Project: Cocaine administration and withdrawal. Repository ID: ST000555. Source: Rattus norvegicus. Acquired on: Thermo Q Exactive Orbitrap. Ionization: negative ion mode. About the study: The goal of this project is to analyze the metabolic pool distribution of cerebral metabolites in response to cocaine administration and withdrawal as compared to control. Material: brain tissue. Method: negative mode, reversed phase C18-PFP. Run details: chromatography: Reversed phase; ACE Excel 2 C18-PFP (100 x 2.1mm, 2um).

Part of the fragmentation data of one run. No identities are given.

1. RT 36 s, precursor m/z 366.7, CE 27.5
| MZ | int |
| :-: | :-: |
| 268.9 | 100 |

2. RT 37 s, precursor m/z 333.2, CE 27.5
| MZ | int |
| :-: | :-: |
| 153.0 | 100 |
| 241.0 | 61 |

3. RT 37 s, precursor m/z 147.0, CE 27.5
| MZ | int |
| :-: | :-: |
| 128.0 | 100 |
| 129.0 | 6 |

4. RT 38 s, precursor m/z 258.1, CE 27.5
| MZ | int |
| :-: | :-: |
| 170.9 | 100 |
| 239.0 | 13 |

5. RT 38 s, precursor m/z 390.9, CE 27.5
| MZ | int |
| :-: | :-: |
| 195.0 | 100 |
| 333.1 | 31 |

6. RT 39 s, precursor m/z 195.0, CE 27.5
| MZ | int |
| :-: | :-: |
| 98.9 | 5 |
| 128.9 | 100 |
| 158.9 | 15 |
| 177.0 | 38 |

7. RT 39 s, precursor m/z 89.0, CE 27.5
| MZ | int |
| :-: | :-: |
| 88.0 | 9 |
| 89.1 | 100 |

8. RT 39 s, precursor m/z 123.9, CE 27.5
| MZ | int |
| :-: | :-: |
| 124.0 | 100 |

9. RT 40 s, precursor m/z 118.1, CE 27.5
| MZ | int |
| :-: | :-: |
| 73.0 | 1 |
| 74.1 | 9 |
| 118.0 | 100 |

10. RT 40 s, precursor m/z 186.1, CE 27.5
| MZ | int |
| :-: | :-: |
| 87.9 | 10 |
| 90.0 | 9 |
| 90.9 | 20 |
| 91.9 | 24 |
| 92.9 | 22 |
| 111.0 | 10 |
| 116.1 | 19 |
| 117.0 | 10 |
| 117.9 | 30 |
| 122.0 | 14 |
| 123.1 | 20 |
| 124.0 | 42 |
| 125.0 | 10 |
| 135.0 | 9 |
| 146.1 | 15 |
| 147.1 | 50 |
| 148.1 | 54 |
| 154.0 | 9 |
| 154.9 | 12 |
| 166.0 | 66 |
| 167.0 | 100 |
| 168.0 | 48 |

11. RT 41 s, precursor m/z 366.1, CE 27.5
| MZ | int |
| :-: | :-: |
| 160.9 | 6 |
| 179.0 | 100 |
| 185.0 | 15 |
| 186.0 | 28 |
| 276.2 | 5 |
| 306.1 | 4 |

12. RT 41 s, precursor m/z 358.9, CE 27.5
| MZ | int |
| :-: | :-: |
| 171.0 | 13 |
| 173.3 | 4 |
| 179.1 | 6 |
| 192.0 | 5 |
| 220.9 | 63 |
| 221.8 | 5 |
| 236.6 | 5 |
| 239.1 | 23 |
| 242.1 | 21 |
| 268.9 | 6 |
| 272.8 | 49 |
| 273.9 | 100 |
| 274.9 | 28 |
| 287.0 | 5 |
| 289.0 | 11 |
| 297.0 | 16 |
| 298.0 | 12 |
| 314.0 | 16 |
| 315.0 | 29 |
| 340.0 | 10 |
| 341.1 | 7 |

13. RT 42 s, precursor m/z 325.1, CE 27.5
| MZ | int |
| :-: | :-: |
| 113.0 | 5 |
| 119.0 | 6 |
| 143.0 | 7 |
| 145.1 | 24 |
| 161.0 | 8 |
| 179.0 | 100 |

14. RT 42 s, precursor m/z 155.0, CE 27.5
| MZ | int |
| :-: | :-: |
| 109.0 | 28 |
| 136.1 | 2 |
| 137.0 | 7 |
| 155.2 | 100 |

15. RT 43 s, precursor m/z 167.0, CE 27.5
| MZ | int |
| :-: | :-: |
| 123.9 | 55 |
| 125.0 | 3 |
| 166.9 | 100 |

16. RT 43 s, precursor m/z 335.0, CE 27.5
| MZ | int |
| :-: | :-: |
| 167.0 | 100 |

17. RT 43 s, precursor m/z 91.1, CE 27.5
| MZ | int |
| :-: | :-: |
| 58.9 | 2 |
| 71.0 | 3 |
| 89.1 | 3 |
| 91.1 | 100 |

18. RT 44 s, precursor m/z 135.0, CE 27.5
| MZ | int |
| :-: | :-: |
| 91.0 | 100 |

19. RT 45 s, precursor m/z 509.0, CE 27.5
| MZ | int |
| :-: | :-: |
| 167.0 | 100 |

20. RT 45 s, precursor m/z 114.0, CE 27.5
| MZ | int |
| :-: | :-: |
| 114.1 | 100 |

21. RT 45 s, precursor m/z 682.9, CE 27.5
| MZ | int |
| :-: | :-: |
| 221.1 | 4 |
| 280.8 | 5 |
| 323.1 | 5 |
| 341.0 | 100 |
| 503.1 | 8 |
| 622.9 | 16 |

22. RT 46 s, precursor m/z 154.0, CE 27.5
| MZ | int |
| :-: | :-: |
| 93.0 | 1 |
| 109.0 | 1 |
| 110.1 | 1 |
| 136.0 | 11 |
| 137.0 | 11 |
| 154.0 | 100 |

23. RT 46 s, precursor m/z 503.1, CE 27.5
| MZ | int |
| :-: | :-: |
| 178.9 | 11 |
| 221.1 | 18 |
| 262.9 | 14 |
| 281.0 | 24 |
| 425.1 | 100 |
| 484.9 | 62 |

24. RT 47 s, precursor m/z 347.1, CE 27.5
| MZ | int |
| :-: | :-: |
| 211.0 | 100 |

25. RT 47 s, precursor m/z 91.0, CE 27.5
| MZ | int |
| :-: | :-: |
| 58.9 | 2 |
| 70.9 | 4 |
| 88.9 | 2 |
| 91.1 | 100 |

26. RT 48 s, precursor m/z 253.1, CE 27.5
| MZ | int |
| :-: | :-: |
| 86.9 | 5 |
| 89.0 | 29 |
| 91.0 | 14 |
| 101.1 | 43 |
| 112.9 | 28 |
| 118.9 | 36 |
| 125.1 | 4 |
| 131.0 | 14 |
| 143.0 | 44 |
| 148.9 | 6 |
| 151.1 | 10 |
| 161.0 | 52 |
| 178.5 | 11 |
| 179.1 | 100 |

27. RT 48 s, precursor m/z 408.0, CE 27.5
| MZ | int |
| :-: | :-: |
| 154.0 | 100 |

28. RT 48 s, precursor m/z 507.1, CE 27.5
| MZ | int |
| :-: | :-: |
| 253.1 | 100 |

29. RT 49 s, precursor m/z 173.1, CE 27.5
| MZ | int |
| :-: | :-: |
| 131.2 | 100 |
| 173.0 | 15 |

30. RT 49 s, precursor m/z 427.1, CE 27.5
| MZ | int |
| :-: | :-: |
| 173.1 | 100 |

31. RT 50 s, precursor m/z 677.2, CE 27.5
| MZ | int |
| :-: | :-: |
| 341.0 | 41 |
| 425.1 | 14 |
| 503.1 | 100 |

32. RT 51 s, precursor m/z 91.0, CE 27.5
| MZ | int |
| :-: | :-: |
| 59.0 | 5 |
| 70.9 | 6 |
| 89.1 | 3 |
| 90.9 | 100 |

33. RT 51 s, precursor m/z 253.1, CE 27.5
| MZ | int |
| :-: | :-: |
| 87.0 | 5 |
| 88.8 | 28 |
| 91.0 | 12 |
| 101.0 | 45 |
| 112.9 | 25 |
| 119.0 | 23 |
| 131.0 | 7 |
| 143.0 | 37 |
| 149.1 | 5 |
| 150.9 | 19 |
| 160.9 | 100 |
| 179.0 | 80 |

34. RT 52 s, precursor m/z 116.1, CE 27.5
| MZ | int |
| :-: | :-: |
| 116.0 | 100 |

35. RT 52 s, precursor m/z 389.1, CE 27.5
| MZ | int |
| :-: | :-: |
| 165.0 | 47 |
| 285.0 | 33 |
| 328.0 | 16 |
| 372.0 | 100 |

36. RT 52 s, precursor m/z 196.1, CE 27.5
| MZ | int |
| :-: | :-: |
| 110.1 | 4 |
| 134.0 | 23 |
| 154.0 | 100 |
| 164.9 | 20 |
| 178.0 | 11 |

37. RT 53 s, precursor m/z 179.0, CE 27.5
| MZ | int |
| :-: | :-: |
| 77.0 | 2 |
| 134.9 | 2 |
| 136.0 | 42 |
| 137.0 | 3 |
| 143.0 | 2 |
| 150.9 | 5 |
| 160.9 | 4 |
| 179.0 | 100 |

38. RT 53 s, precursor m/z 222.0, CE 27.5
| MZ | int |
| :-: | :-: |
| 63.9 | 5 |
| 79.0 | 100 |
| 98.1 | 5 |
| 142.0 | 10 |
| 180.0 | 93 |
| 204.1 | 5 |

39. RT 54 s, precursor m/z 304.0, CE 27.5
| MZ | int |
| :-: | :-: |
| 109.9 | 100 |
| 176.1 | 6 |
| 192.9 | 5 |
| 206.1 | 16 |
| 224.0 | 34 |

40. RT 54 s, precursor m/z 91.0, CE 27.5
| MZ | int |
| :-: | :-: |
| 58.9 | 6 |
| 70.9 | 9 |
| 88.9 | 4 |
| 91.0 | 100 |

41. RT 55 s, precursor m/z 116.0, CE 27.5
| MZ | int |
| :-: | :-: |
| 71.0 | 1 |
| 97.0 | 1 |
| 116.0 | 100 |

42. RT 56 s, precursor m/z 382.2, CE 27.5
| MZ | int |
| :-: | :-: |
| 115.0 | 6 |
| 134.0 | 14 |
| 206.1 | 100 |
| 207.1 | 9 |
| 250.0 | 30 |
| 266.1 | 14 |
| 364.1 | 6 |

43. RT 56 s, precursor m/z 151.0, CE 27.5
| MZ | int |
| :-: | :-: |
| 108.0 | 3 |
| 151.1 | 100 |

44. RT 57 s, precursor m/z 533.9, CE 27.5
| MZ | int |
| :-: | :-: |
| 382.1 | 100 |

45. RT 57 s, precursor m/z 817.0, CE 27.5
| MZ | int |
| :-: | :-: |
| 323.2 | 4 |
| 340.9 | 13 |
| 424.9 | 5 |
| 503.0 | 38 |
| 545.3 | 10 |
| 587.1 | 10 |
| 605.1 | 21 |
| 665.0 | 100 |

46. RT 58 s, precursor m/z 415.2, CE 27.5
| MZ | int |
| :-: | :-: |
| 143.0 | 16 |
| 161.0 | 19 |
| 179.0 | 100 |
| 221.0 | 14 |
| 235.1 | 11 |
| 253.2 | 31 |
| 262.0 | 11 |
| 263.0 | 8 |
| 340.8 | 5 |

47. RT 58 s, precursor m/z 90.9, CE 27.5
| MZ | int |
| :-: | :-: |
| 59.0 | 6 |
| 70.9 | 9 |
| 89.0 | 4 |
| 90.9 | 100 |

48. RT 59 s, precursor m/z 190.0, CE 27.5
| MZ | int |
| :-: | :-: |
| 89.0 | 8 |
| 146.0 | 100 |

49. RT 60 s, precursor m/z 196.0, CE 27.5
| MZ | int |
| :-: | :-: |
| 79.0 | 100 |
| 129.0 | 5 |
| 134.0 | 5 |
| 135.0 | 21 |
| 151.9 | 35 |
| 176.9 | 17 |
| 179.1 | 54 |

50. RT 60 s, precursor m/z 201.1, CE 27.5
| MZ | int |
| :-: | :-: |
| 156.0 | 100 |

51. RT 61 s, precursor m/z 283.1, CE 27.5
| MZ | int |
| :-: | :-: |
| 151.0 | 100 |
| 152.0 | 4 |

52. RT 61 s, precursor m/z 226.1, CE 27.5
| MZ | int |
| :-: | :-: |
| 89.0 | 8 |
| 110.0 | 6 |
| 128.0 | 7 |
| 146.0 | 39 |
| 154.0 | 31 |
| 163.8 | 11 |
| 165.1 | 16 |
| 182.1 | 25 |
| 208.0 | 100 |
| 209.1 | 8 |

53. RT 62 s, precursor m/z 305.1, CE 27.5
| MZ | int |
| :-: | :-: |
| 111.0 | 100 |

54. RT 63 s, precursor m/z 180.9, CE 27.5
| MZ | int |
| :-: | :-: |
| 122.0 | 5 |
| 137.0 | 6 |
| 138.0 | 67 |
| 139.0 | 3 |
| 181.0 | 100 |

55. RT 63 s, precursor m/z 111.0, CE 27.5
| MZ | int |
| :-: | :-: |
| 110.9 | 100 |

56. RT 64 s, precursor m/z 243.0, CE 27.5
| MZ | int |
| :-: | :-: |
| 152.9 | 100 |
| 182.9 | 17 |

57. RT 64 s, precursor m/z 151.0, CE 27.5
| MZ | int |
| :-: | :-: |
| 50.2 | 34 |
| 99.9 | 35 |
| 151.0 | 100 |

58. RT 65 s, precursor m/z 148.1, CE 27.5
| MZ | int |
| :-: | :-: |
| 94.0 | 1 |
| 99.9 | 5 |
| 104.1 | 1 |
| 119.1 | 4 |
| 120.0 | 4 |
| 121.1 | 1 |
| 129.0 | 3 |
| 129.9 | 2 |
| 148.0 | 100 |

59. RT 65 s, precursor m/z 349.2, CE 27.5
| MZ | int |
| :-: | :-: |
| 187.1 | 69 |
| 259.1 | 100 |

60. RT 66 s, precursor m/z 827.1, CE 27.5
| MZ | int |
| :-: | :-: |
| 323.1 | 100 |
| 341.1 | 5 |
| 443.1 | 5 |
| 503.0 | 50 |
| 545.2 | 19 |
| 586.4 | 6 |
| 587.0 | 40 |
| 605.0 | 13 |
| 664.5 | 8 |
| 665.1 | 80 |
| 707.3 | 28 |
| 749.2 | 34 |
| 767.0 | 20 |
